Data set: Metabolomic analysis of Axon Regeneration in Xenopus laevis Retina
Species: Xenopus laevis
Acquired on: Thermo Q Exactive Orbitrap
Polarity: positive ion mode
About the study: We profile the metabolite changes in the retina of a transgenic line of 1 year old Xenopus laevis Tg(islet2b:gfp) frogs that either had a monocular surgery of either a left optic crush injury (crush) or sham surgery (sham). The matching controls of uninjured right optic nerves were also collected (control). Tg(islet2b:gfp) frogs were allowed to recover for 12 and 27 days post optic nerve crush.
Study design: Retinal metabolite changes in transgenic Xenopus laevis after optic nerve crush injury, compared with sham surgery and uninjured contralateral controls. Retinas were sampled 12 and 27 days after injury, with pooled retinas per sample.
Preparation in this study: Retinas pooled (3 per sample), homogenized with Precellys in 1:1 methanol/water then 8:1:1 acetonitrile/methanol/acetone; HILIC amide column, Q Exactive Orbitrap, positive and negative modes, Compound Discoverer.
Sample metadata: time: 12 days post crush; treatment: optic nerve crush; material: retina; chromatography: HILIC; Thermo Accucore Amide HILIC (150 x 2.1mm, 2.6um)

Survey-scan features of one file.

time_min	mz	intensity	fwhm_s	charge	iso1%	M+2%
1.88	168.0652	1.0e5	22	-	-	-
1.88	192.1226	9.6e4	43	-	-	-
1.88	502.3726	9.2e4	7	-	-	-
1.88	252.0190	9.0e4	15	-	-	-
1.90	393.2849	1.0e6	13	1	18	-
1.90	282.3149	1.0e6	9	-	-	-
1.90	251.1847	1.0e6	71	1	12	-
1.90	532.3831	1.0e6	14	1	28	-
1.90	574.9097	9.6e5	16	1	25	-
1.90	180.0586	9.6e5	15	1	9	-
1.90	429.3717	9.5e5	8	1	30	-
1.90	483.1643	9.0e5	14	1	24	-
1.90	100.1123	9.0e5	80	-	-	-
1.90	576.4092	8.8e5	15	-	-	-
1.90	488.3570	8.7e5	16	1	35	-
1.90	268.2111	8.7e5	21	1	17	-
1.90	314.3045	8.6e5	15	1	24	-
1.90	277.0770	8.2e5	16	1	27	-
1.90	478.2919	8.0e5	14	1	21	25
1.90	610.3702	8.0e5	14	1	35	34
1.90	566.3441	8.0e5	15	1	30	31
1.90	233.2007	7.9e5	14	1	20	-
1.90	421.3162	7.8e5	13	1	29	-
1.90	444.3309	7.8e5	15	1	29	-
1.90	346.3095	7.5e5	15	1	32	-
1.90	84.0579	7.3e5	18	-	-	-
1.90	522.3180	7.2e5	17	1	36	33
1.90	654.3963	6.8e5	14	1	26	30
1.90	557.1781	6.8e5	15	1	40	-
1.90	277.1134	6.7e5	13	-	-	-
1.90	301.3287	6.6e5	16	-	-	-
1.90	118.0863	6.6e5	14	-	-	-
1.90	430.2425	6.6e5	7	-	-	-
1.90	620.4354	6.5e5	15	1	35	-
1.90	147.1206	6.4e5	13	-	-	-
1.90	349.1824	6.3e5	13	-	-	-
1.90	698.4225	5.5e5	14	1	35	-
1.90	312.2889	5.2e5	13	-	-	-
1.90	664.4614	5.1e5	14	1	43	-
1.90	348.3252	5.0e5	16	1	30	-
